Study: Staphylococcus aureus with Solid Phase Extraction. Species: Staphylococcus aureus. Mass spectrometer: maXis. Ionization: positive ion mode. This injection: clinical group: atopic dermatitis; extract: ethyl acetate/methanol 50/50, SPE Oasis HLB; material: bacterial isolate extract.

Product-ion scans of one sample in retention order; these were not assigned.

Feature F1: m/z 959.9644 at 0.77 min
256.961 → 8
354.980 → 5
566.944 → 6
660.841 → 6
713.940 → 8
822.495 → 7
825.977 → 7
877.927 → 6
957.981 → 22
959.956 → 100

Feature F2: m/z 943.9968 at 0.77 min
319.930 → 4
321.919 → 5
389.738 → 5
453.931 → 3
545.961 → 7
565.928 → 4
789.986 → 6
835.853 → 3
884.920 → 5
943.997 → 100

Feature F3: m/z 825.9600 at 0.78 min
205.102 → 8
245.887 → 7
263.902 → 7
306.943 → 6
321.930 → 6
337.899 → 10
581.936 → 11
693.943 → 12
789.231 → 8
825.962 → 100

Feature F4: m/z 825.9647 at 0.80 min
245.947 → 10
247.884 → 11
263.901 → 13
339.901 → 8
467.928 → 8
469.934 → 12
581.939 → 13
583.931 → 10
693.952 → 11
825.966 → 100

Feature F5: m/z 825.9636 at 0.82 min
245.902 → 6
252.930 → 8
256.918 → 5
256.989 → 6
299.892 → 6
447.923 → 7
469.902 → 5
693.943 → 11
735.122 → 6
825.964 → 100

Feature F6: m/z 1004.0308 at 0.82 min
80.946 → 8
164.934 → 6
413.904 → 7
468.772 → 7
755.799 → 4
791.010 → 8
826.767 → 6
943.644 → 5
943.984 → 100
945.001 → 34

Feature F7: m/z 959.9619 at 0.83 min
283.100 → 8
321.925 → 15
335.126 → 12
373.855 → 12
580.983 → 10
610.964 → 8
826.007 → 10
861.886 → 8
957.968 → 28
959.971 → 100

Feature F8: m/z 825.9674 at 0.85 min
245.892 → 8
315.875 → 9
357.899 → 11
358.889 → 13
467.924 → 10
581.935 → 8
693.948 → 13
695.947 → 8
821.354 → 10
825.976 → 100

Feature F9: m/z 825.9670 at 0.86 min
227.915 → 6
245.895 → 6
266.886 → 7
318.921 → 5
337.903 → 6
469.903 → 7
581.935 → 14
583.919 → 7
693.941 → 5
825.961 → 100

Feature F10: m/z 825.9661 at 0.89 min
245.892 → 13
309.903 → 5
320.019 → 5
415.968 → 5
469.916 → 12
561.947 → 6
581.928 → 7
583.932 → 5
693.941 → 16
825.970 → 100

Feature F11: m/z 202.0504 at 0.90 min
159.970 → 30
177.972 → 9
202.050 → 100

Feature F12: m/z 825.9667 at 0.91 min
230.927 → 6
243.900 → 6
245.887 → 8
264.890 → 6
321.932 → 10
469.928 → 6
472.895 → 7
581.926 → 12
693.934 → 6
825.964 → 100

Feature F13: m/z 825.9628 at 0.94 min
254.925 → 5
263.895 → 6
337.896 → 5
469.888 → 5
469.917 → 7
581.935 → 5
583.924 → 6
603.019 → 5
693.946 → 5
825.958 → 100

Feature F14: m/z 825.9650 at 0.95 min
217.965 → 7
245.896 → 12
263.902 → 10
330.964 → 6
451.935 → 7
579.918 → 6
581.937 → 8
583.944 → 6
694.920 → 6
825.965 → 100

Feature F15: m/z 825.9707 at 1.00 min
228.916 → 5
245.890 → 8
247.889 → 11
247.933 → 9
251.911 → 5
319.932 → 6
321.932 → 9
358.890 → 5
693.936 → 8
825.967 → 100

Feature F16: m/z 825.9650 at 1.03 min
245.893 → 12
263.906 → 5
284.082 → 6
317.901 → 5
335.844 → 5
337.894 → 5
449.912 → 5
469.920 → 9
693.978 → 9
825.961 → 100

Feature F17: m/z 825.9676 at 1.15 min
247.885 → 5
267.899 → 6
295.930 → 5
321.935 → 7
469.917 → 8
470.917 → 7
561.917 → 6
581.935 → 7
673.927 → 6
825.965 → 100

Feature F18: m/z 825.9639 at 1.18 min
245.886 → 7
247.885 → 9
449.922 → 6
469.929 → 5
579.934 → 6
583.940 → 8
693.941 → 7
695.953 → 6
696.955 → 7
825.967 → 100

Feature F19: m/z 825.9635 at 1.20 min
245.889 → 14
247.890 → 4
263.904 → 9
337.895 → 7
350.998 → 5
376.916 → 5
581.953 → 10
622.033 → 9
693.926 → 7
825.969 → 100

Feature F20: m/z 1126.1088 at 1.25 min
169.138 → 13
188.069 → 88
205.094 → 100
206.103 → 8
408.407 → 9
433.952 → 9
789.946 → 10
790.029 → 9
921.785 → 9
922.027 → 36

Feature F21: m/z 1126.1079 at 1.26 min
188.067 → 45
203.053 → 5
205.097 → 100
206.102 → 14
248.901 → 4
576.734 → 5
638.027 → 5
789.995 → 5
922.013 → 30
923.034 → 8

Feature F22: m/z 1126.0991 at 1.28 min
188.072 → 65
189.057 → 10
189.071 → 12
205.101 → 100
206.092 → 23
283.102 → 11
679.996 → 9
921.934 → 9
922.013 → 59
923.022 → 11

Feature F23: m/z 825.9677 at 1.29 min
229.933 → 5
234.969 → 6
245.898 → 10
247.885 → 7
266.890 → 6
558.028 → 5
622.022 → 9
673.939 → 5
693.947 → 11
825.968 → 100

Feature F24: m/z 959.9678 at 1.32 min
81.034 → 26
301.037 → 11
360.932 → 16
530.765 → 12
566.970 → 10
657.976 → 12
713.950 → 21
806.940 → 17
957.972 → 61
959.973 → 100

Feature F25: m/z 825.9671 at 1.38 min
188.069 → 7
245.886 → 8
263.904 → 7
388.920 → 8
469.907 → 7
581.953 → 7
622.023 → 19
693.949 → 8
695.942 → 8
825.963 → 100

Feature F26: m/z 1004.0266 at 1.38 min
341.924 → 8
436.980 → 7
510.496 → 8
767.701 → 5
790.013 → 7
940.985 → 6
943.844 → 6
943.990 → 100
944.993 → 29
946.006 → 11

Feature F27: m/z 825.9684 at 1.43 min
299.927 → 8
319.923 → 7
469.922 → 10
543.961 → 6
579.940 → 6
581.931 → 15
622.020 → 6
693.952 → 9
695.949 → 8
825.966 → 100

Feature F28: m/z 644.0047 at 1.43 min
129.100 → 14
492.470 → 13
501.127 → 9
545.956 → 8
617.893 → 3
644.010 → 100

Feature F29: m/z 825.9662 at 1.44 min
207.138 → 8
245.891 → 15
248.928 → 7
266.882 → 6
373.922 → 6
493.942 → 6
581.938 → 12
583.931 → 6
693.950 → 6
825.963 → 100

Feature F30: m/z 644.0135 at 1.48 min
387.051 → 8
388.890 → 13
626.236 → 22
641.320 → 9
644.015 → 100

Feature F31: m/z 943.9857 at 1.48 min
454.936 → 3
470.454 → 7
643.897 → 3
643.999 → 3
791.044 → 6
827.969 → 2
843.845 → 3
866.812 → 4
868.821 → 3
943.997 → 100

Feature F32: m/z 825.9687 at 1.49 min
185.949 → 8
249.898 → 8
265.910 → 10
319.919 → 10
433.930 → 8
469.921 → 14
581.940 → 11
693.948 → 15
823.021 → 13
825.980 → 100

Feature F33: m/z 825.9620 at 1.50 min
245.896 → 17
260.891 → 6
286.883 → 6
469.920 → 13
471.917 → 8
581.942 → 15
585.644 → 5
693.929 → 5
694.962 → 7
825.964 → 100

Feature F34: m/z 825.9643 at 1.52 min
237.946 → 6
263.899 → 15
268.898 → 6
337.907 → 8
449.910 → 9
581.928 → 18
693.941 → 15
713.942 → 5
823.053 → 7
825.968 → 100

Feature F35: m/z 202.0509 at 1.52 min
178.977 → 17
184.963 → 25
202.048 → 100

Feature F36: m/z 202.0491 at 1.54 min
161.092 → 15
183.167 → 7
202.047 → 100

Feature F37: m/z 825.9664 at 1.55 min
243.899 → 4
245.893 → 13
257.936 → 4
375.918 → 4
490.880 → 6
492.946 → 4
581.944 → 5
583.919 → 4
693.926 → 5
825.966 → 100

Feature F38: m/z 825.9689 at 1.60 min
194.928 → 7
245.889 → 16
263.890 → 9
330.956 → 7
357.907 → 7
447.913 → 8
582.942 → 6
620.746 → 6
822.003 → 8
825.975 → 100

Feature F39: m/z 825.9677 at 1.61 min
148.918 → 5
245.882 → 10
254.920 → 7
337.945 → 5
340.223 → 5
467.934 → 4
469.914 → 5
583.925 → 6
693.944 → 10
825.966 → 100

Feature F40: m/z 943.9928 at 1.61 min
248.918 → 8
273.018 → 6
321.920 → 7
480.988 → 10
488.934 → 7
582.017 → 5
679.853 → 8
684.267 → 6
921.990 → 6
943.999 → 100

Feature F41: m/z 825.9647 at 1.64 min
161.034 → 9
243.899 → 10
266.887 → 10
268.888 → 6
299.924 → 11
321.936 → 10
335.906 → 8
581.923 → 10
583.932 → 9
825.972 → 100

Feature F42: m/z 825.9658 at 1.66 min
245.890 → 10
263.900 → 11
286.881 → 7
359.950 → 8
431.937 → 6
469.912 → 8
497.984 → 7
581.928 → 10
693.950 → 7
825.964 → 100

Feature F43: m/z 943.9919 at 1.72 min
228.912 → 4
232.912 → 5
283.108 → 5
424.495 → 5
433.953 → 7
482.485 → 6
498.484 → 8
536.348 → 6
940.996 → 7
943.996 → 100

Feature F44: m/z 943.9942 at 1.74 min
248.911 → 6
265.135 → 5
404.482 → 7
420.986 → 5
453.110 → 5
468.942 → 6
662.018 → 5
901.989 → 5
941.999 → 5
943.995 → 100

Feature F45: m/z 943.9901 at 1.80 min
329.996 → 5
354.013 → 4
419.087 → 4
480.501 → 5
617.878 → 5
647.993 → 4
677.968 → 5
791.012 → 4
806.927 → 7
943.992 → 100

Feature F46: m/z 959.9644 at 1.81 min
247.932 → 21
279.936 → 14
298.112 → 14
353.062 → 14
369.934 → 17
657.939 → 15
660.033 → 15
693.914 → 14
957.990 → 73
959.967 → 100

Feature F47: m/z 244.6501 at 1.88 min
120.078 → 100
149.123 → 98

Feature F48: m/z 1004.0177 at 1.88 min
283.103 → 12
416.992 → 8
444.855 → 9
473.948 → 10
658.928 → 7
790.018 → 13
922.030 → 9
943.981 → 100
945.013 → 42
945.984 → 9

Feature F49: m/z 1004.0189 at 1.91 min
80.948 → 8
299.935 → 8
501.557 → 9
555.268 → 9
789.983 → 9
943.831 → 9
943.990 → 100
944.053 → 13
944.875 → 8
945.009 → 18

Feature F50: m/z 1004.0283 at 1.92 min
297.111 → 7
466.926 → 5
574.896 → 7
677.977 → 7
712.934 → 6
915.124 → 5
943.994 → 100
944.848 → 7
945.000 → 34
946.004 → 12

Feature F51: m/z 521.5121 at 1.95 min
140.063 → 22
261.125 → 100
261.749 → 5
287.043 → 17
355.048 → 15
453.941 → 20
480.486 → 25
491.165 → 14
498.509 → 23
517.024 → 23

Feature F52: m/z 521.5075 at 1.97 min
150.968 → 22
166.026 → 20
237.080 → 18
261.122 → 100
262.132 → 34
276.127 → 21
283.104 → 16
451.939 → 24
453.912 → 15
480.462 → 27

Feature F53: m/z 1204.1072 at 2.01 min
283.103 → 100
284.086 → 14
284.112 → 11
422.867 → 7
481.110 → 6
545.073 → 6
943.840 → 14
943.985 → 97
944.981 → 18
946.021 → 10

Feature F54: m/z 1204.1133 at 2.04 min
283.110 → 100
284.105 → 22
526.680 → 11
554.049 → 11
790.025 → 10
892.296 → 11
927.914 → 10
943.993 → 83
944.967 → 19
945.031 → 14

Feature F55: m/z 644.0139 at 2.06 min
300.196 → 15
374.862 → 16
388.301 → 5
463.207 → 7
493.163 → 10
552.974 → 12
585.113 → 16
613.296 → 12
635.197 → 3
644.011 → 100

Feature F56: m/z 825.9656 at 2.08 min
245.890 → 6
266.884 → 6
284.890 → 6
337.908 → 7
359.904 → 8
469.927 → 5
581.935 → 10
581.950 → 10
693.936 → 8
825.969 → 100

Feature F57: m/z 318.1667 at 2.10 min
147.114 → 16
228.126 → 23
244.167 → 100
255.127 → 21
301.173 → 17
315.171 → 19

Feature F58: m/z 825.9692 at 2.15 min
191.957 → 4
263.901 → 5
264.877 → 5
457.950 → 5
467.936 → 6
577.982 → 5
581.943 → 9
693.886 → 6
693.932 → 10
825.964 → 100

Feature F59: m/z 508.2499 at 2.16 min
99.077 → 25
143.121 → 16
167.951 → 18
190.132 → 26
228.967 → 18
245.087 → 12
289.154 → 22
419.234 → 22
490.223 → 15
508.251 → 100

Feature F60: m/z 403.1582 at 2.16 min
119.033 → 11
214.160 → 10
244.139 → 10
247.065 → 11
261.113 → 12
299.161 → 11
299.222 → 11
300.203 → 11
330.001 → 14
403.157 → 100

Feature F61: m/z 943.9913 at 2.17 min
363.123 → 8
375.106 → 9
408.041 → 12
508.930 → 8
534.852 → 6
660.950 → 7
739.958 → 9
844.760 → 6
902.027 → 7
943.996 → 100

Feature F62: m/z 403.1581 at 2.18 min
101.068 → 17
147.074 → 20
157.140 → 17
244.131 → 30
258.164 → 15
314.168 → 18
319.077 → 18
343.166 → 15
401.118 → 14
403.158 → 100

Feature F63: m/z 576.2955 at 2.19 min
217.121 → 100
218.117 → 24
226.119 → 31
235.121 → 54
249.099 → 27
250.097 → 24
266.122 → 41
296.159 → 28
314.170 → 94
363.169 → 30

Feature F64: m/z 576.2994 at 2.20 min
217.119 → 26
218.117 → 16
235.123 → 24
266.128 → 28
302.166 → 17
314.172 → 100
363.179 → 25
364.178 → 25
391.171 → 17
576.297 → 47

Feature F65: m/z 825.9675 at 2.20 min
245.893 → 10
263.896 → 11
300.936 → 11
337.897 → 9
396.901 → 7
430.085 → 8
469.909 → 7
581.929 → 10
693.959 → 9
825.977 → 100

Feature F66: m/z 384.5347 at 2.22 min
110.075 → 49
155.093 → 37
207.122 → 51
217.119 → 100
218.119 → 33
235.118 → 44
266.123 → 54
294.122 → 33
296.163 → 39
314.166 → 91

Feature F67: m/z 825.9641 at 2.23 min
221.909 → 7
263.906 → 6
265.898 → 11
337.901 → 8
357.914 → 7
375.906 → 7
579.932 → 7
581.931 → 6
693.953 → 17
825.966 → 100

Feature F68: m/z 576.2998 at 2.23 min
110.069 → 35
217.115 → 59
218.118 → 34
235.102 → 35
235.119 → 51
266.125 → 64
296.152 → 33
314.169 → 100
339.201 → 33
576.301 → 45

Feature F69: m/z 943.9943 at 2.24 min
258.957 → 4
402.844 → 3
436.940 → 4
436.966 → 4
586.199 → 3
657.957 → 4
666.293 → 3
789.990 → 7
922.999 → 5
943.988 → 100

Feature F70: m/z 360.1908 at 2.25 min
116.066 → 15
217.099 → 14
217.134 → 28
245.084 → 11
245.131 → 58
246.131 → 17
263.142 → 30
264.134 → 7
301.140 → 8
360.195 → 100

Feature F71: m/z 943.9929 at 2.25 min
310.045 → 88
339.215 → 75
403.172 → 68
496.221 → 77
652.221 → 79
657.933 → 100
674.289 → 80
687.375 → 79
827.915 → 79
902.016 → 95

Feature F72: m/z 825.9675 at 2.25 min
206.964 → 10
253.937 → 8
310.910 → 13
337.902 → 10
449.908 → 13
449.941 → 9
508.854 → 9
582.020 → 9
693.934 → 19
825.965 → 100

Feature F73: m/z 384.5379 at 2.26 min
215.137 → 40
217.118 → 40
220.118 → 28
227.106 → 41
235.120 → 48
266.128 → 100
272.159 → 33
314.171 → 40
345.160 → 30
364.181 → 31

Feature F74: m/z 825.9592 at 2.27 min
263.902 → 15
341.929 → 10
357.721 → 8
469.929 → 8
548.538 → 9
582.921 → 8
583.939 → 8
693.960 → 15
695.928 → 10
825.965 → 100

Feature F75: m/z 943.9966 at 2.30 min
229.924 → 8
280.196 → 5
394.011 → 6
453.940 → 5
493.795 → 5
539.832 → 7
653.014 → 3
789.988 → 3
902.006 → 3
943.991 → 100

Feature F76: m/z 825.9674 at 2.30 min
245.890 → 14
263.909 → 11
337.909 → 15
357.911 → 16
369.018 → 11
561.928 → 12
579.946 → 16
693.944 → 22
695.951 → 11
825.970 → 100

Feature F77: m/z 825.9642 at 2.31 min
245.895 → 8
321.928 → 7
337.897 → 9
339.889 → 7
433.928 → 7
469.921 → 11
581.943 → 16
644.004 → 7
693.959 → 9
825.967 → 100

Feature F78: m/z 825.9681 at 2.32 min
229.920 → 7
245.891 → 13
261.913 → 7
263.908 → 6
337.911 → 6
469.926 → 6
522.987 → 5
581.933 → 6
582.895 → 6
825.968 → 100

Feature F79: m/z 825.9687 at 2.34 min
187.061 → 5
195.115 → 7
247.888 → 7
254.931 → 7
339.893 → 6
370.981 → 5
470.903 → 6
581.934 → 7
693.944 → 11
825.971 → 100

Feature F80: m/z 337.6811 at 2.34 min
84.046 → 14
143.118 → 43
144.126 → 20
162.086 → 16
227.099 → 27
233.132 → 17
244.127 → 100
261.117 → 20
299.203 → 16
335.253 → 18

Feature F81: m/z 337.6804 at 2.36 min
91.053 → 20
143.116 → 21
156.069 → 20
171.113 → 78
226.048 → 24
233.131 → 35
244.131 → 100
261.119 → 20
268.169 → 19
319.285 → 15

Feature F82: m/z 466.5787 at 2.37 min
166.055 → 100
167.060 → 9
167.122 → 14
181.096 → 11
235.123 → 15
249.099 → 9
265.125 → 15
266.123 → 25
328.132 → 12
395.223 → 12

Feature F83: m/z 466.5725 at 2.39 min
110.073 → 14
126.046 → 14
166.028 → 16
166.054 → 100
168.050 → 13
195.112 → 12
226.117 → 15
255.168 → 13
265.121 → 21
278.151 → 23

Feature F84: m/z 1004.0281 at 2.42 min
433.124 → 27
457.235 → 42
512.116 → 14
624.789 → 20
728.020 → 13
789.981 → 16
812.957 → 16
901.998 → 14
943.917 → 18
943.993 → 100

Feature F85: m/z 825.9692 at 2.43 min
221.107 → 10
245.119 → 12
321.936 → 9
339.896 → 11
358.898 → 9
469.923 → 13
471.865 → 9
581.925 → 15
693.941 → 12
825.972 → 100

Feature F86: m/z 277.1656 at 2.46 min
86.096 → 33
102.058 → 37
136.010 → 47
147.077 → 47
169.130 → 40
211.138 → 47
219.089 → 30
227.101 → 44
244.126 → 100
265.211 → 41

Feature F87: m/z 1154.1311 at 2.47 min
253.941 → 8
461.164 → 10
606.061 → 7
689.900 → 16
943.828 → 8
943.890 → 7
943.995 → 100
944.984 → 9
945.014 → 12
945.807 → 9

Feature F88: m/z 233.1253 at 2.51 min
187.144 → 22
199.016 → 17
233.125 → 100

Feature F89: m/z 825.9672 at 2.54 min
175.991 → 12
244.883 → 9
245.945 → 8
266.874 → 9
315.906 → 7
529.318 → 9
561.929 → 7
579.959 → 8
693.966 → 7
825.965 → 100

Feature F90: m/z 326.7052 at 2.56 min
84.046 → 14
129.098 → 11
185.160 → 26
198.123 → 13
213.161 → 37
214.163 → 16
244.129 → 100
268.913 → 10
269.086 → 12
310.214 → 30

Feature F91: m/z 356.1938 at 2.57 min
95.083 → 10
102.944 → 13
116.075 → 13
188.103 → 13
211.143 → 10
271.134 → 17
279.151 → 11
314.101 → 12
338.272 → 10
356.191 → 100

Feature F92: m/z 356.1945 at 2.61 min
213.852 → 7
242.186 → 5
271.140 → 13
272.148 → 9
298.963 → 5
331.114 → 5
331.196 → 6
354.090 → 7
354.378 → 5
356.194 → 100

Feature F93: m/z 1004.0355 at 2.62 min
251.139 → 17
339.130 → 13
384.170 → 16
499.060 → 15
503.265 → 11
771.214 → 12
802.434 → 31
943.995 → 100
944.982 → 13
945.941 → 12

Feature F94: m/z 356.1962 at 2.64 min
128.030 → 23
148.057 → 20
177.069 → 21
206.992 → 12
271.138 → 19
284.091 → 8
299.178 → 9
309.109 → 18
354.163 → 18
356.198 → 100

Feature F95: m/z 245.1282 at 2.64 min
98.052 → 9
120.079 → 12
121.103 → 12
124.089 → 14
154.066 → 12
182.116 → 9
217.132 → 12
243.278 → 10
245.131 → 100

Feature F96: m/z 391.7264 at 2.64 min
114.142 → 34
147.078 → 41
183.109 → 35
195.116 → 55
200.139 → 100
228.131 → 32
230.120 → 29
280.968 → 29
292.141 → 24
308.191 → 47

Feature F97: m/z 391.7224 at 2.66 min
98.061 → 15
147.077 → 69
183.146 → 16
200.140 → 100
201.143 → 23
228.138 → 43
231.097 → 18
248.121 → 32
308.197 → 18
317.095 → 18

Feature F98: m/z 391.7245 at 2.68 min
110.065 → 19
147.075 → 25
167.036 → 15
183.116 → 21
200.115 → 18
200.142 → 100
228.138 → 34
230.111 → 17
248.126 → 48
308.196 → 27

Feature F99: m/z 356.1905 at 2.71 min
146.025 → 17
212.116 → 12
239.083 → 12
271.134 → 29
271.228 → 10
294.951 → 11
296.150 → 10
321.121 → 18
338.255 → 15
356.195 → 100

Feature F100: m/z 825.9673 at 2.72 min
245.890 → 19
336.875 → 12
339.893 → 14
357.916 → 15
377.131 → 12
565.287 → 11
583.923 → 12
693.948 → 18
823.021 → 10
825.961 → 100

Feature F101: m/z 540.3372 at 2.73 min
150.062 → 14
172.118 → 13
199.111 → 12
308.198 → 17
366.252 → 14
391.143 → 15
427.251 → 18
428.257 → 22
453.940 → 13
540.337 → 100

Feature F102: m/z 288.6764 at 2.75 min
86.095 → 15
110.071 → 78
116.045 → 14
116.068 → 100
117.078 → 19
166.061 → 21
183.157 → 14
223.155 → 20
251.150 → 75
252.153 → 21

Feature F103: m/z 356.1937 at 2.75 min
138.128 → 4
225.120 → 6
229.123 → 6
270.220 → 3
271.140 → 22
300.143 → 6
308.195 → 4
341.092 → 5
352.914 → 4
356.193 → 100

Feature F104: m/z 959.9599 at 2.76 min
377.071 → 50
445.136 → 46
495.205 → 48
540.284 → 54
578.933 → 46
631.031 → 56
658.323 → 46
713.956 → 46
752.899 → 46
957.973 → 100

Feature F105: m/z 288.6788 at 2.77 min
86.093 → 20
93.046 → 8
110.070 → 41
116.070 → 100
178.135 → 16
191.181 → 8
218.132 → 6
223.156 → 25
251.147 → 65
252.127 → 7

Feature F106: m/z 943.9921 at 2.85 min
271.109 → 9
300.107 → 9
460.850 → 8
470.979 → 7
471.951 → 16
478.853 → 8
533.163 → 9
702.146 → 9
861.829 → 10
943.994 → 100

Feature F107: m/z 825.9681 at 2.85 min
234.919 → 7
253.905 → 7
301.927 → 8
581.937 → 10
595.279 → 7
613.321 → 7
693.971 → 14
711.953 → 8
722.251 → 7
825.970 → 100

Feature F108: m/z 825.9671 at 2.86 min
244.883 → 6
245.890 → 7
248.925 → 6
355.920 → 5
356.213 → 7
449.912 → 7
470.938 → 7
581.930 → 6
693.935 → 21
825.965 → 100

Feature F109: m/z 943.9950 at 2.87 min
206.993 → 10
310.199 → 15
471.097 → 11
499.084 → 12
535.263 → 10
606.918 → 9
691.092 → 14
842.125 → 11
940.881 → 9
943.991 → 100

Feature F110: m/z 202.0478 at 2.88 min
160.953 → 5
177.983 → 31
195.941 → 21
202.048 → 100

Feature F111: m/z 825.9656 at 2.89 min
245.893 → 7
276.930 → 6
297.935 → 8
337.894 → 13
339.898 → 6
355.892 → 8
414.164 → 7
467.911 → 8
581.932 → 6
825.962 → 100

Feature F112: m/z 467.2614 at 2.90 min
232.119 → 10
245.138 → 10
254.997 → 10
258.131 → 10
261.081 → 8
330.887 → 10
341.190 → 9
382.212 → 14
437.916 → 7
467.262 → 100

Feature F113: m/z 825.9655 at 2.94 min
245.892 → 7
263.904 → 20
277.893 → 7
357.905 → 8
469.915 → 9
560.183 → 7
624.657 → 7
693.942 → 7
695.948 → 12
825.968 → 100

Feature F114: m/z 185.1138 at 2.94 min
142.958 → 21
156.101 → 18
180.010 → 15
185.113 → 100

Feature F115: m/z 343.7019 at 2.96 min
169.104 → 5
197.099 → 7
214.133 → 9
217.138 → 8
229.101 → 5
229.153 → 100
230.165 → 8
278.157 → 3

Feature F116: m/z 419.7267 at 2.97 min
114.085 → 7
155.080 → 6
183.149 → 12
213.091 → 7
217.140 → 20
230.113 → 100
231.117 → 14
245.129 → 15
252.132 → 7
337.223 → 8

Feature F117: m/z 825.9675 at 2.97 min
183.155 → 8
263.902 → 15
288.139 → 9
377.901 → 8
469.870 → 9
469.924 → 10
581.925 → 10
583.921 → 8
694.913 → 8
825.972 → 100

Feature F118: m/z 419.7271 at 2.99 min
183.148 → 27
217.133 → 15
230.073 → 16
230.110 → 100
231.116 → 19
245.130 → 14
252.135 → 20
337.233 → 25
365.218 → 21
399.197 → 12
